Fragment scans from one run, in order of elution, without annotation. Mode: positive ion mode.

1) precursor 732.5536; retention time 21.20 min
322.819 ... 12
337.996 ... 22
464.159 ... 12
533.203 ... 14
542.117 ... 16
548.640 ... 14
564.390 ... 30
571.198 ... 16
586.118 ... 11
586.951 ... 43
641.486 ... 15
650.644 ... 22
672.637 ... 16
674.492 ... 14
686.429 ... 12
686.991 ... 12
689.700 ... 11
697.179 ... 17
702.125 ... 12
713.897 ... 22
714.449 ... 100
715.183 ... 22

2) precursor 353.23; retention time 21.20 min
215.091 ... 12
233.102 ... 17
251.081 ... 16
279.162 ... 17
281.177 ... 2
289.069 ... 12
296.158 ... 10
297.109 ... 79
298.087 ... 3
299.128 ... 7
307.029 ... 5
311.285 ... 2
317.295 ... 3
321.185 ... 3
334.157 ... 5
335.121 ... 100

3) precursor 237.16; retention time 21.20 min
80.932 ... 4
98.013 ... 5
108.018 ... 5
109.040 ... 6
120.956 ... 6
123.021 ... 4
140.086 ... 5
163.079 ... 7
164.076 ... 87
165.033 ... 4
166.949 ... 5
177.093 ... 6
178.033 ... 4
180.997 ... 16
182.066 ... 68
191.040 ... 11
195.030 ... 17
195.962 ... 6
199.208 ... 94
209.116 ... 14
219.119 ... 100
220.092 ... 6

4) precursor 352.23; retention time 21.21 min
180.142 ... 2
215.169 ... 6
216.226 ... 8
233.090 ... 9
234.108 ... 19
251.133 ... 4
252.178 ... 10
270.193 ... 3
278.220 ... 3
279.283 ... 4
280.146 ... 20
287.130 ... 3
288.156 ... 10
296.222 ... 39
297.160 ... 26
298.127 ... 69
306.059 ... 4
307.175 ... 7
316.210 ... 6
333.126 ... 28
334.024 ... 100
335.131 ... 5

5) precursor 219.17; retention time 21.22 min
88.880 ... 36
100.953 ... 6
106.933 ... 19
109.043 ... 6
120.979 ... 5
123.139 ... 6
135.115 ... 5
145.051 ... 67
147.074 ... 10
149.156 ... 7
159.060 ... 11
161.104 ... 35
163.022 ... 41
173.036 ... 5
175.075 ... 11
176.084 ... 6
176.966 ... 24
189.080 ... 5
191.142 ... 19
201.053 ... 100
202.084 ... 6
203.051 ... 38

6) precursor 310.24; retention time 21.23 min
110.981 ... 16
130.069 ... 46
138.942 ... 19
180.841 ... 14
184.052 ... 5
198.207 ... 4
214.039 ... 5
238.231 ... 6
246.047 ... 5
250.116 ... 7
251.300 ... 7
252.186 ... 10
254.147 ... 4
263.803 ... 9
266.100 ... 9
268.246 ... 8
269.191 ... 4
274.095 ... 9
274.862 ... 4
282.207 ... 6
292.109 ... 100
293.175 ... 12

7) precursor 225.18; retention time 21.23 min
96.854 ... 5
99.858 ... 3
121.036 ... 2
123.089 ... 4
128.110 ... 7
150.909 ... 3
155.141 ... 3
163.212 ... 3
164.917 ... 8
165.999 ... 8
179.058 ... 17
180.025 ... 4
183.133 ... 13
189.152 ... 14
193.101 ... 8
196.101 ... 2
197.115 ... 5
207.096 ... 100
208.057 ... 2

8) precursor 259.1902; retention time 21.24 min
138.091 ... 2
156.125 ... 4
161.180 ... 3
163.202 ... 2
176.177 ... 3
182.881 ... 4
189.135 ... 4
198.949 ... 3
200.174 ... 8
201.051 ... 6
203.028 ... 2
204.010 ... 4
214.036 ... 5
216.042 ... 4
218.061 ... 11
218.943 ... 3
231.214 ... 4
232.006 ... 6
241.008 ... 4
242.076 ... 100
243.138 ... 12
245.284 ... 4

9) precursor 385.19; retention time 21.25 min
149.189 ... 2
221.143 ... 2
235.278 ... 2
249.155 ... 4
259.104 ... 2
277.038 ... 27
283.293 ... 3
295.300 ... 4
313.039 ... 8
315.277 ... 2
321.255 ... 9
325.211 ... 2
331.233 ... 12
339.135 ... 6
348.365 ... 3
349.055 ... 75
354.125 ... 4
357.166 ... 4
366.306 ... 2
366.973 ... 100

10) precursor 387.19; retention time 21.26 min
200.980 ... 2
221.213 ... 3
267.188 ... 3
277.173 ... 15
288.112 ... 2
289.271 ... 2
299.055 ... 4
309.310 ... 7
315.165 ... 3
323.154 ... 4
325.182 ... 3
325.937 ... 4
331.015 ... 10
333.023 ... 6
341.042 ... 8
343.026 ... 3
344.164 ... 3
350.271 ... 4
351.061 ... 52
359.258 ... 6
369.062 ... 100
370.353 ... 10

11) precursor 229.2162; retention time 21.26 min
96.984 ... 5
109.022 ... 8
111.026 ... 5
123.158 ... 4
137.122 ... 5
159.179 ... 4
167.183 ... 4
169.081 ... 5
170.157 ... 6
173.078 ... 3
183.049 ... 10
185.199 ... 5
185.992 ... 2
187.106 ... 8
188.087 ... 3
193.094 ... 15
197.047 ... 69
201.046 ... 11
211.109 ... 100
211.964 ... 3
214.186 ... 3
215.126 ... 11

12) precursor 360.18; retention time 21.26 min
105.936 ... 14
131.098 ... 5
173.080 ... 10
209.097 ... 18
227.026 ... 41
234.060 ... 4
254.030 ... 4
254.967 ... 19
258.205 ... 4
272.016 ... 4
294.270 ... 10
297.055 ... 16
306.162 ... 7
312.266 ... 65
314.205 ... 6
315.117 ... 12
315.997 ... 4
324.118 ... 4
332.164 ... 4
341.254 ... 7
342.059 ... 100
342.996 ... 11

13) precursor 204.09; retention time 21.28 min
125.907 ... 63
133.128 ... 4
134.091 ... 3
137.955 ... 8
144.101 ... 8
148.022 ... 4
161.066 ... 4
161.970 ... 11
162.913 ... 3
167.960 ... 43
174.984 ... 5
176.168 ... 5
186.018 ... 100
186.917 ... 4
189.132 ... 4

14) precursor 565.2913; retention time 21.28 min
221.204 ... 14
225.180 ... 15
243.040 ... 13
250.999 ... 81
261.242 ... 16
269.297 ... 33
279.126 ... 17
389.212 ... 18
393.240 ... 11
419.196 ... 12
437.199 ... 32
475.179 ... 13
485.065 ... 55
485.866 ... 16
505.014 ... 17
511.176 ... 14
519.163 ... 24
521.554 ... 19
523.734 ... 13
529.121 ... 22
546.799 ... 47
547.319 ... 100

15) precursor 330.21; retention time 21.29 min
107.054 ... 3
128.942 ... 3
136.029 ... 4
149.121 ... 2
160.032 ... 5
178.041 ... 3
183.995 ... 2
202.235 ... 71
252.200 ... 15
266.147 ... 4
267.083 ... 6
270.010 ... 5
271.201 ... 5
284.172 ... 100
285.085 ... 8
288.116 ... 9
301.996 ... 3
312.107 ... 18
313.392 ... 6
330.211 ... 15

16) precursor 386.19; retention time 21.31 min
176.151 ... 2
222.003 ... 2
258.052 ... 2
260.161 ... 2
271.262 ... 2
278.233 ... 30
296.337 ... 3
314.067 ... 10
322.947 ... 2
326.023 ... 3
332.054 ... 13
340.375 ... 3
341.122 ... 6
342.250 ... 4
349.099 ... 4
350.057 ... 60
354.178 ... 3
367.364 ... 8
368.010 ... 100
369.043 ... 4

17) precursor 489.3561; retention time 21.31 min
195.115 ... 5
319.235 ... 4
361.171 ... 16
361.880 ... 5
369.156 ... 7
407.750 ... 4
427.299 ... 10
429.179 ... 13
431.176 ... 4
436.243 ... 4
443.125 ... 9
444.060 ... 12
445.007 ... 7
451.111 ... 5
453.134 ... 25
454.296 ... 4
457.107 ... 5
459.393 ... 5
470.454 ... 4
471.169 ... 100
472.321 ... 12
480.178 ... 4

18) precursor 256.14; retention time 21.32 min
104.929 ... 29
121.052 ... 13
130.167 ... 12
135.134 ... 16
147.060 ... 12
149.011 ... 21
151.065 ... 71
152.082 ... 39
167.169 ... 12
185.074 ... 13
186.173 ... 10
199.153 ... 12
200.084 ... 21
203.152 ... 13
205.182 ... 96
206.118 ... 63
210.089 ... 16
213.266 ... 17
227.159 ... 69
228.162 ... 100
237.059 ... 41
238.035 ... 86

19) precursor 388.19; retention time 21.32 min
278.143 ... 18
296.276 ... 3
304.081 ... 2
314.182 ... 4
316.111 ... 10
328.349 ... 3
331.981 ... 10
334.324 ... 4
342.158 ... 8
343.272 ... 2
344.285 ... 5
352.053 ... 78
369.405 ... 7
370.009 ... 100
371.243 ... 4

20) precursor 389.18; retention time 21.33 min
239.049 ... 3
249.782 ... 3
261.122 ... 3
277.283 ... 20
279.098 ... 3
305.245 ... 3
307.029 ... 2
311.000 ... 2
315.080 ... 4
325.240 ... 3
331.308 ... 3
333.151 ... 11
343.208 ... 10
344.170 ... 3
345.318 ... 5
350.959 ... 3
352.983 ... 55
361.193 ... 4
370.105 ... 4
371.040 ... 100

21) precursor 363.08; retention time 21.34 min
165.144 ... 4
189.146 ... 5
192.970 ... 5
217.129 ... 17
218.074 ... 9
230.123 ... 4
235.116 ... 35
236.164 ... 34
252.947 ... 20
257.044 ... 10
293.173 ... 4
303.263 ... 8
305.292 ... 7
317.228 ... 18
318.358 ... 7
327.318 ... 10
330.276 ... 4
331.033 ... 4
344.292 ... 33
345.070 ... 100
346.210 ... 10
348.048 ... 4

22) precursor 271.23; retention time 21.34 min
144.836 ... 2
160.963 ... 3
174.877 ... 2
196.223 ... 2
197.003 ... 6
201.107 ... 3
209.148 ... 3
210.991 ... 7
212.004 ... 6
214.131 ... 4
215.164 ... 2
217.211 ... 2
225.216 ... 12
227.183 ... 6
229.043 ... 19
230.210 ... 6
239.196 ... 8
240.022 ... 2
243.146 ... 12
253.086 ... 100
254.216 ... 22

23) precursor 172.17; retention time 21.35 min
60.048 ... 3
88.937 ... 8
90.060 ... 6
112.078 ... 2
115.992 ... 40
126.001 ... 3
130.001 ... 100
130.872 ... 4
144.156 ... 2
154.083 ... 10
154.915 ... 3
157.082 ... 4

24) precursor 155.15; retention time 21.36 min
72.969 ... 100
95.077 ... 6
96.039 ... 4
98.912 ... 3
108.990 ... 10
110.071 ... 3
111.074 ... 3
113.053 ... 11
113.861 ... 30
127.038 ... 12
128.036 ... 4
137.027 ... 34
138.011 ... 8

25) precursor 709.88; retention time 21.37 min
268.048 ... 16
325.260 ... 9
333.167 ... 6
391.164 ... 9
423.179 ... 9
439.731 ... 10
537.261 ... 8
561.414 ... 10
565.471 ... 8
582.565 ... 7
588.901 ... 13
628.495 ... 10
637.386 ... 10
656.658 ... 27
664.328 ... 13
665.364 ... 50
666.286 ... 29
667.229 ... 14
673.426 ... 12
674.479 ... 11
691.241 ... 100
692.441 ... 17

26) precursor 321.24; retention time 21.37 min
122.909 ... 5
175.016 ... 5
179.053 ... 4
195.171 ... 5
209.153 ... 3
233.038 ... 4
235.195 ... 3
247.080 ... 10
249.253 ... 4
259.128 ... 8
261.305 ... 9
263.257 ... 7
265.153 ... 5
275.289 ... 14
276.148 ... 10
277.161 ... 5
285.084 ... 18
289.085 ... 4
291.004 ... 4
293.105 ... 4
303.086 ... 100
304.110 ... 14

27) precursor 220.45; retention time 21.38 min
133.955 ... 10
138.079 ... 14
147.061 ... 10
153.188 ... 11
160.146 ... 9
162.037 ... 12
164.118 ... 21
165.152 ... 15
174.120 ... 12
175.104 ... 15
176.149 ... 18
176.935 ... 21
178.126 ... 45
179.091 ... 45
184.972 ... 13
189.092 ... 9
192.044 ... 39
193.065 ... 22
202.040 ... 95
203.089 ... 100
204.039 ... 57
205.183 ... 14

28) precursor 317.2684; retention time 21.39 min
148.986 ... 3
171.113 ... 3
174.998 ... 4
189.167 ... 3
215.210 ... 3
233.255 ... 2
239.253 ... 3
243.124 ... 6
253.101 ... 6
257.164 ... 7
258.098 ... 2
271.190 ... 30
275.174 ... 4
281.130 ... 35
289.133 ... 2
299.031 ... 100
300.184 ... 3

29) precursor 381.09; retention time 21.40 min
217.061 ... 6
235.088 ... 10
236.170 ... 4
237.251 ... 7
253.249 ... 7
253.915 ... 7
268.832 ... 5
295.217 ... 7
306.925 ... 4
308.383 ... 4
323.187 ... 11
324.148 ... 11
325.264 ... 5
327.045 ... 4
335.086 ... 5
336.156 ... 6
344.690 ... 4
345.333 ... 11
352.936 ... 9
362.331 ... 31
363.083 ... 100
364.313 ... 5

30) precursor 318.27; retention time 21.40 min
119.996 ... 3
134.908 ... 3
179.101 ... 4
186.191 ... 3
188.128 ... 2
189.111 ... 4
204.105 ... 3
216.182 ... 3
239.236 ... 2
246.089 ... 3
258.061 ... 6
261.021 ... 3
272.071 ... 21
273.307 ... 3
274.248 ... 6
275.229 ... 3
276.180 ... 2
282.078 ... 42
290.213 ... 5
291.167 ... 3
300.188 ... 100
301.002 ... 6

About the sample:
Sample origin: Ircinia campana
MS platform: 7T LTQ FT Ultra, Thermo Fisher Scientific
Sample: material: seawater dissolved organic matter extract; setting: near-shore hard bottom reef; treatment: exhalent seawater; method: reverse phase LC, positive ESI, FT-ICR
Dataset: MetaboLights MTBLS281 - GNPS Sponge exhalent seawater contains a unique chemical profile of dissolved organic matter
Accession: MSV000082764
